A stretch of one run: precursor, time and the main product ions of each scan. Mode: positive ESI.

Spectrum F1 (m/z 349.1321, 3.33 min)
123.0810 <11>
149.0603 <13>
201.0919 <12>
271.1021 <12>
285.1135 <15>
285.1494 <14>
289.1150 <17>
299.1030 <13>
303.1266 <14>
317.1114 <20>
331.0826 <13>
331.1222 <29>
331.1585 <18>
349.1331 <100>

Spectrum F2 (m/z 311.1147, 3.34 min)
163.0756 <52>
173.0961 <56>
177.0913 <48>
187.1119 <50>
191.0703 <68>
191.1070 <52>
205.0862 <75>
219.1010 <54>
233.0807 <84>
233.1166 <60>
275.1282 <59>
293.1039 <58>
293.1364 <50>
311.1115 <100>

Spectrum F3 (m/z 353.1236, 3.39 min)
173.0964 <34>
187.1119 <35>
215.1069 <38>
233.0788 <35>
247.0958 <34>
257.0818 <34>
257.1171 <35>
275.0921 <34>
289.1082 <35>
289.1441 <42>
317.1396 <40>
335.1135 <35>
335.1507 <48>
353.1216 <100>

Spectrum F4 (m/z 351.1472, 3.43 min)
185.0975 <26>
199.1126 <26>
203.1071 <30>
227.1082 <30>
231.0656 <28>
245.1175 <34>
273.0788 <27>
273.1139 <29>
287.1305 <39>
291.1248 <33>
315.1244 <30>
319.1264 <32>
333.1353 <66>
351.1452 <100>

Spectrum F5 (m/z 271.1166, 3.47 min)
107.0860 <11>
111.0812 <6>
151.0754 <6>
153.0913 <11>
157.0862 <6>
179.0342 <7>
179.0705 <8>
179.1068 <9>
189.1280 <6>
193.0860 <8>
211.0603 <10>
221.0811 <6>
235.1333 <11>
271.1155 <100>

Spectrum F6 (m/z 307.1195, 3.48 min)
152.0705 <27>
173.0967 <24>
201.0909 <27>
229.0854 <29>
229.1213 <22>
243.1006 <24>
247.0591 <26>
247.0942 <29>
261.1105 <25>
275.0937 <40>
289.0721 <21>
289.1103 <44>
289.1453 <27>
307.1190 <100>

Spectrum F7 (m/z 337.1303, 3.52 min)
213.0918 <27>
217.0853 <30>
231.1016 <29>
245.1173 <27>
259.0962 <36>
273.1134 <24>
273.1482 <32>
277.1088 <25>
291.1235 <26>
301.1076 <25>
301.1443 <30>
319.1187 <40>
319.1559 <30>
337.1274 <100>

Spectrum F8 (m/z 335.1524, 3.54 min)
201.0905 <27>
229.1220 <31>
257.0809 <27>
257.1165 <26>
271.1337 <34>
275.0935 <32>
275.1295 <25>
289.1079 <25>
289.1442 <26>
299.1295 <24>
317.0658 <26>
317.1040 <28>
317.1398 <51>
335.1494 <100>

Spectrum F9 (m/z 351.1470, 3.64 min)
227.1076 <30>
245.1169 <32>
259.1320 <28>
273.1136 <41>
287.1292 <35>
287.1650 <26>
291.1248 <27>
305.1389 <27>
315.1231 <25>
315.1597 <26>
319.1246 <31>
333.1344 <51>
333.1703 <33>
351.1435 <100>

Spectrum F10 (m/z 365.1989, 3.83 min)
173.0964 <13>
199.1123 <15>
227.1068 <14>
241.1227 <14>
269.1183 <14>
273.1135 <15>
287.0930 <14>
287.1292 <19>
301.1448 <16>
319.1542 <14>
333.0994 <14>
347.1487 <26>
347.1834 <20>
365.1955 <100>

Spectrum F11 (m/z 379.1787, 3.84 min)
213.0911 <39>
231.1014 <36>
241.1232 <51>
255.1013 <40>
255.1373 <45>
283.1346 <51>
301.1450 <59>
315.1609 <55>
319.1203 <44>
343.1560 <53>
347.1180 <37>
361.1285 <43>
361.1663 <82>
379.1763 <100>

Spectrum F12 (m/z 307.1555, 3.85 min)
173.0967 <12>
187.1119 <11>
201.0911 <13>
201.1279 <10>
229.0861 <10>
229.1219 <14>
247.0600 <11>
247.0956 <14>
247.1324 <11>
261.1127 <11>
261.1482 <10>
289.1078 <12>
289.1434 <19>
307.1527 <100>

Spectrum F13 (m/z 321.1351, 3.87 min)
173.0965 <27>
187.1118 <25>
201.0910 <38>
215.1073 <32>
243.1015 <35>
243.1378 <29>
261.0750 <26>
261.1119 <34>
275.1285 <25>
285.1490 <27>
289.1101 <25>
303.1234 <35>
303.1599 <34>
321.1328 <100>

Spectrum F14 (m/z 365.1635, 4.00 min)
199.1122 <32>
217.0860 <34>
227.1069 <40>
241.1222 <43>
245.1165 <36>
259.1325 <32>
269.1179 <38>
287.1288 <47>
301.1447 <34>
305.1396 <31>
329.1762 <38>
347.1491 <54>
347.1862 <32>
365.1591 <100>

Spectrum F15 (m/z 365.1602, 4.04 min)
213.0911 <27>
227.1068 <29>
241.1228 <32>
245.1168 <27>
259.1339 <31>
269.1182 <29>
273.1120 <28>
287.1288 <48>
301.1449 <31>
329.1759 <29>
333.1331 <31>
347.1490 <41>
347.1867 <34>
365.1586 <100>

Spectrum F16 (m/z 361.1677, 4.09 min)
107.0859 <15>
135.0810 <15>
227.1069 <15>
241.0860 <21>
283.0974 <15>
283.1334 <20>
297.1493 <18>
301.1448 <19>
315.1596 <23>
329.1423 <16>
343.1192 <15>
343.1552 <30>
343.1917 <20>
361.1649 <100>

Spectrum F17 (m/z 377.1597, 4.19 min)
135.0807 <21>
229.1224 <21>
257.1172 <24>
271.1334 <27>
299.1287 <25>
299.1649 <31>
313.1806 <21>
317.1389 <24>
331.1543 <23>
341.1763 <21>
345.1344 <28>
359.1513 <28>
359.1850 <30>
377.1585 <100>

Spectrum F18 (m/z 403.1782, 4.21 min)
107.0861 <18>
119.0860 <21>
121.0654 <20>
137.0602 <21>
173.0965 <19>
175.1120 <19>
187.1127 <19>
297.1495 <19>
339.1974 <18>
343.1539 <20>
357.2069 <20>
385.1656 <30>
385.2037 <22>
403.1748 <100>

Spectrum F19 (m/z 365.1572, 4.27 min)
199.1123 <31>
203.1066 <30>
231.1012 <30>
245.1174 <35>
255.1004 <29>
269.1181 <29>
287.1285 <45>
287.1645 <31>
305.1393 <37>
315.1236 <30>
333.1338 <36>
347.1532 <35>
347.1859 <38>
365.1583 <100>

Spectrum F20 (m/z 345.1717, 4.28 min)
95.0862 <22>
107.0859 <22>
119.0859 <26>
121.0653 <21>
135.0808 <23>
175.0757 <23>
225.1285 <24>
281.1566 <24>
285.1139 <32>
285.1451 <28>
299.1651 <33>
327.1242 <24>
327.1598 <44>
345.1699 <100>

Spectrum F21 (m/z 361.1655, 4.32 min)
107.0862 <16>
119.0862 <16>
131.0493 <16>
173.0961 <16>
241.0849 <18>
241.1223 <21>
255.1393 <23>
283.1338 <20>
301.1443 <25>
315.1597 <18>
329.1405 <17>
343.1543 <27>
343.1917 <24>
361.1636 <100>

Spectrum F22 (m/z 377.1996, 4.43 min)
271.1346 <41>
285.1142 <37>
299.1289 <48>
299.1654 <51>
303.1608 <48>
313.1814 <41>
317.1403 <41>
317.1768 <37>
331.1919 <36>
341.1763 <35>
345.1347 <49>
345.1694 <46>
359.1870 <47>
377.1976 <100>

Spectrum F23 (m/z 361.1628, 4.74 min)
109.0653 <18>
135.0808 <20>
227.1063 <19>
241.1228 <23>
269.1174 <22>
283.1334 <24>
283.1679 <22>
301.1440 <30>
301.1798 <19>
329.1388 <28>
329.1750 <36>
343.1529 <26>
343.1905 <33>
361.1628 <100>

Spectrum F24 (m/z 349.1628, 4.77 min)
201.1277 <31>
215.1065 <32>
229.1227 <35>
243.1384 <30>
257.1165 <40>
271.1340 <40>
271.1681 <41>
289.1080 <28>
289.1439 <48>
299.1653 <31>
317.1392 <51>
331.1542 <35>
331.1910 <49>
349.1637 <100>

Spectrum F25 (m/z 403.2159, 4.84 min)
95.0863 <27>
105.0705 <26>
107.0860 <33>
119.0860 <37>
133.1017 <28>
135.0808 <27>
145.1016 <34>
161.0968 <26>
173.0966 <26>
215.1076 <26>
343.1916 <27>
371.1861 <34>
385.2002 <34>
403.2126 <100>

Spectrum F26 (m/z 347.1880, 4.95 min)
135.0806 <28>
145.1010 <28>
157.1013 <38>
227.1072 <31>
227.1434 <30>
241.1593 <49>
251.0335 <48>
269.1542 <41>
287.1646 <45>
301.1808 <32>
315.1234 <30>
315.1598 <49>
329.1748 <51>
347.1852 <100>

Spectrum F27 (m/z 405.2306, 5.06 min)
81.0706 <77>
93.0705 <63>
95.0863 <69>
123.0813 <58>
133.1017 <64>
135.0811 <61>
253.1237 <58>
253.1596 <58>
267.1389 <60>
313.1801 <60>
331.1920 <84>
355.1910 <60>
373.1643 <85>
387.2181 <100>

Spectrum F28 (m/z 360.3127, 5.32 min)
81.0709 <66>
93.0706 <58>
95.0860 <82>
107.0862 <51>
109.1017 <63>
121.1018 <58>
135.1169 <100>
205.1228 <46>
215.1073 <44>
223.1329 <48>
235.1354 <46>
275.8767 <39>
283.1334 <49>
343.1910 <58>

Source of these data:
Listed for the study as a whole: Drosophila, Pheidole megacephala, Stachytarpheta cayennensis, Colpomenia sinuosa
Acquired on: Q Exactive
Latitude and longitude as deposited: 21.62 N, 158.01 W
Method: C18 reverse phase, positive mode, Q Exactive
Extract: methanol (100%)
Material: seawater dissolved organic matter
Title: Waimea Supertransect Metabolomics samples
